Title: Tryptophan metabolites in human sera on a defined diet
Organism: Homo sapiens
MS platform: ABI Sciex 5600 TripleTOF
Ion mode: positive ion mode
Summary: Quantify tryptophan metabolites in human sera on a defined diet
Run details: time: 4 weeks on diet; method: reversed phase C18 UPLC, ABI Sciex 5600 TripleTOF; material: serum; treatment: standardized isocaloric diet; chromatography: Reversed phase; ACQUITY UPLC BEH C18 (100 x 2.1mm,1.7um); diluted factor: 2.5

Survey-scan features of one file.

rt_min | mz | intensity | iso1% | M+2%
10.43 | 61.011 | 1.8e2 | - | -
10.43 | 105.079 | 1.8e2 | - | -
10.43 | 141.003 | 1.6e2 | - | -
10.43 | 200.096 | 1.6e2 | - | -
10.43 | 144.115 | 1.4e2 | - | -
10.43 | 109.074 | 1.2e2 | - | -
10.43 | 123.128 | 1.1e2 | - | -
10.43 | 120.095 | 7.9e1 | - | -
10.43 | 86.104 | 6.2e1 | - | -
10.47 | 151.091 | 7.1e2 | - | -
10.47 | 265.174 | 7.1e2 | - | -
10.47 | 241.280 | 2.0e2 | - | -
10.47 | 163.127 | 1.7e2 | - | -
10.47 | 81.076 | 1.6e2 | - | -
10.47 | 135.129 | 1.5e2 | - | -
10.47 | 133.114 | 1.4e2 | - | -
10.47 | 327.118 | 1.0e2 | - | -
10.47 | 165.108 | 9.5e1 | - | -
10.47 | 181.949 | 6.6e1 | - | -
10.50 | 252.186 | 1.2e3 | - | -
10.50 | 299.175 | 4.6e2 | - | -
10.50 | 163.164 | 3.2e2 | - | -
10.50 | 173.152 | 3.1e2 | - | -
10.50 | 195.141 | 2.4e2 | - | -
10.50 | 239.188 | 1.8e2 | - | -
10.50 | 302.174 | 1.7e2 | - | -
10.50 | 243.911 | 1.5e2 | - | -
10.50 | 175.994 | 1.4e2 | - | -
10.50 | 169.142 | 1.4e2 | - | -
10.50 | 262.889 | 1.2e2 | - | -
10.50 | 309.205 | 1.1e2 | - | -
10.54 | 363.170 | 4.8e2 | - | -
10.54 | 387.249 | 3.7e2 | - | -
10.54 | 119.097 | 2.4e2 | - | -
10.54 | 188.075 | 1.2e2 | - | -
10.66 | 184.903 | 1.0e2 | - | -
10.66 | 158.133 | 1.0e2 | - | -
10.66 | 157.100 | 9.8e1 | - | -
10.70 | 321.205 | 3.6e2 | - | -
10.70 | 366.309 | 1.9e2 | - | -
10.70 | 221.139 | 9.5e1 | - | -
10.70 | 74.065 | 8.4e1 | - | -
10.70 | 75.950 | 5.5e1 | - | -
10.73 | 182.981 | 2.2e2 | - | -
10.73 | 84.951 | 1.5e2 | - | -
10.77 | 261.140 | 7.5e2 | - | -
10.77 | 306.241 | 2.4e2 | - | -
10.77 | 332.257 | 1.9e2 | - | -
10.77 | 240.221 | 1.7e2 | - | -
10.77 | 335.263 | 1.7e2 | - | -
10.77 | 301.181 | 1.1e2 | - | -
10.77 | 392.337 | 1.1e2 | - | -
10.77 | 87.948 | 1.1e2 | - | -
10.77 | 193.106 | 9.8e1 | - | -
10.77 | 144.079 | 9.5e1 | - | -
10.81 | 97.109 | 8.0e2 | - | -
10.81 | 221.178 | 7.8e2 | - | -
10.81 | 153.106 | 2.9e2 | - | -
10.81 | 70.996 | 2.2e2 | - | -
10.81 | 143.121 | 1.8e2 | - | -
10.81 | 366.270 | 1.4e2 | - | -
10.85 | 326.141 | 6.2e2 | - | -
10.85 | 301.234 | 4.5e2 | - | -
10.85 | 315.176 | 4.1e2 | - | -
10.85 | 415.286 | 3.9e2 | - | -
10.85 | 243.118 | 1.9e2 | - | -
10.85 | 307.189 | 9.3e1 | - | -
10.89 | 341.235 | 8.9e2 | - | -
10.89 | 342.234 | 4.1e2 | - | -
10.89 | 163.092 | 3.0e2 | - | -
10.89 | 199.116 | 2.1e2 | - | -
10.89 | 350.274 | 2.1e2 | - | -
10.89 | 141.004 | 2.0e2 | - | -
10.89 | 274.302 | 1.7e2 | - | -
10.89 | 371.363 | 1.5e2 | - | -
10.93 | 407.337 | 7.7e2 | - | -
10.93 | 197.138 | 7.6e2 | - | -
10.93 | 397.354 | 4.2e2 | - | -
10.93 | 245.105 | 2.1e2 | - | -
10.96 | 367.341 | 6.1e2 | 25 | -
10.96 | 55.010 | 1.1e2 | - | -
11.00 | 215.152 | 4.5e2 | - | -
11.00 | 165.107 | 8.8e1 | - | -
11.04 | 455.283 | 2.6e2 | - | -
11.04 | 336.289 | 2.0e2 | - | -
11.04 | 209.139 | 1.9e2 | - | -
11.04 | 237.194 | 1.4e2 | - | -
11.04 | 261.161 | 1.2e2 | - | -
11.04 | 139.089 | 9.8e1 | - | -
11.04 | 235.121 | 7.9e1 | - | -
11.08 | 228.221 | 1.1e3 | - | -
11.08 | 275.218 | 8.8e2 | - | -
11.08 | 238.206 | 6.9e2 | - | -
11.08 | 199.154 | 6.3e2 | - | -
11.08 | 172.151 | 3.8e2 | - | -
11.08 | 355.306 | 3.6e2 | - | -
11.08 | 210.208 | 2.1e2 | - | -
11.08 | 225.983 | 1.0e2 | - | -
11.08 | 158.134 | 7.4e1 | - | -
11.12 | 347.297 | 2.5e2 | - | -
11.12 | 188.148 | 2.5e2 | - | -
11.12 | 344.285 | 1.5e2 | - | -
11.16 | 243.187 | 1.1e3 | - | -
11.16 | 192.158 | 6.3e2 | - | -
11.16 | 279.190 | 2.5e2 | - | -
11.16 | 141.000 | 1.8e2 | - | -
11.16 | 188.076 | 1.2e2 | - | -
11.16 | 101.950 | 1.2e2 | - | -
11.16 | 138.000 | 8.8e1 | - | -
11.16 | 351.219 | 7.9e1 | - | -
11.16 | 292.260 | 7.1e1 | - | -
11.19 | 223.194 | 1.2e3 | - | -
11.19 | 98.969 | 9.7e2 | - | -
11.19 | 117.945 | 8.3e2 | - | -
11.19 | 89.947 | 7.8e2 | - | -
11.19 | 115.974 | 7.4e2 | - | -
11.19 | 389.298 | 5.3e2 | - | -
11.19 | 143.973 | 4.7e2 | - | -
11.19 | 141.973 | 4.5e2 | - | -
11.19 | 128.964 | 4.4e2 | - | -
11.19 | 299.217 | 4.4e2 | - | -
11.19 | 271.186 | 4.3e2 | - | -
11.19 | 413.318 | 4.1e2 | - | -
11.19 | 352.289 | 4.1e2 | - | -
11.19 | 236.966 | 4.0e2 | - | -
11.19 | 352.355 | 3.9e2 | - | -
11.19 | 279.124 | 3.8e2 | - | -
11.19 | 237.175 | 3.1e2 | - | -
11.19 | 84.966 | 3.0e2 | - | -
11.19 | 97.974 | 2.7e2 | - | -
11.19 | 251.193 | 2.6e2 | - | -
11.19 | 161.029 | 2.6e2 | - | -
11.19 | 172.996 | 2.5e2 | - | -
11.19 | 200.115 | 2.5e2 | - | -
11.19 | 187.082 | 2.5e2 | - | -
11.19 | 213.133 | 2.3e2 | - | -
11.19 | 107.094 | 2.2e2 | - | -
11.19 | 99.957 | 2.1e2 | - | -
11.19 | 235.158 | 2.1e2 | - | -
11.19 | 142.980 | 2.1e2 | - | -
11.19 | 129.066 | 2.0e2 | - | -
11.19 | 132.077 | 1.8e2 | - | -
11.19 | 269.204 | 1.8e2 | - | -
11.19 | 295.186 | 1.7e2 | - | -
11.19 | 101.972 | 1.5e2 | - | -
11.19 | 195.141 | 1.5e2 | - | -
11.19 | 176.992 | 1.5e2 | - | -
11.19 | 209.104 | 1.5e2 | - | -
11.19 | 198.172 | 1.4e2 | - | -
11.19 | 171.015 | 1.4e2 | - | -
11.19 | 144.115 | 1.4e2 | - | -
11.19 | 262.887 | 1.3e2 | - | -
11.19 | 81.076 | 1.3e2 | - | -
11.19 | 131.962 | 1.2e2 | - | -
11.19 | 137.072 | 1.0e2 | - | -
11.19 | 84.952 | 9.9e1 | - | -
11.19 | 144.997 | 9.7e1 | - | -
11.19 | 110.070 | 9.6e1 | - | -
11.19 | 120.094 | 8.2e1 | - | -
11.19 | 145.114 | 7.8e1 | - | -
11.19 | 205.180 | 7.7e1 | - | -
11.19 | 177.108 | 7.1e1 | - | -
11.23 | 69.998 | 4.0e2 | - | -
11.23 | 348.258 | 1.6e2 | - | -
11.23 | 243.912 | 1.4e2 | - | -
11.23 | 207.198 | 1.1e2 | - | -
11.23 | 172.010 | 9.7e1 | - | -
11.23 | 263.156 | 9.3e1 | - | -
11.23 | 147.128 | 9.1e1 | - | -
11.23 | 116.982 | 8.2e1 | - | -
11.23 | 79.005 | 7.4e1 | - | -
11.23 | 110.018 | 7.0e1 | - | -
11.23 | 151.091 | 5.7e1 | - | -
11.27 | 213.172 | 6.6e2 | - | -
11.27 | 117.970 | 3.0e2 | - | -
11.27 | 273.199 | 2.0e2 | - | -
11.27 | 270.310 | 1.6e2 | - | -
11.27 | 241.134 | 1.6e2 | - | -
11.27 | 61.012 | 1.3e2 | - | -
11.27 | 128.981 | 1.2e2 | - | -
11.27 | 87.948 | 1.1e2 | - | -
11.27 | 181.143 | 1.0e2 | - | -
11.27 | 98.992 | 9.3e1 | - | -
11.27 | 139.055 | 9.3e1 | - | -
11.27 | 108.970 | 7.7e1 | - | -
11.31 | 235.160 | 7.1e2 | - | -
11.31 | 179.162 | 4.9e2 | - | -
11.31 | 189.147 | 4.7e2 | - | -
11.31 | 401.266 | 4.0e2 | - | -
11.31 | 335.274 | 3.8e2 | - | -
11.31 | 299.176 | 3.5e2 | - | -
11.31 | 161.148 | 3.4e2 | - | -
11.31 | 171.118 | 2.3e2 | - | -
11.31 | 353.236 | 1.7e2 | - | -
11.31 | 255.188 | 1.6e2 | - | -
11.31 | 155.097 | 9.0e1 | - | -
11.31 | 169.104 | 8.1e1 | - | -
11.31 | 115.949 | 8.0e1 | - | -
11.31 | 365.239 | 7.9e1 | - | -
11.31 | 144.080 | 7.9e1 | - | -
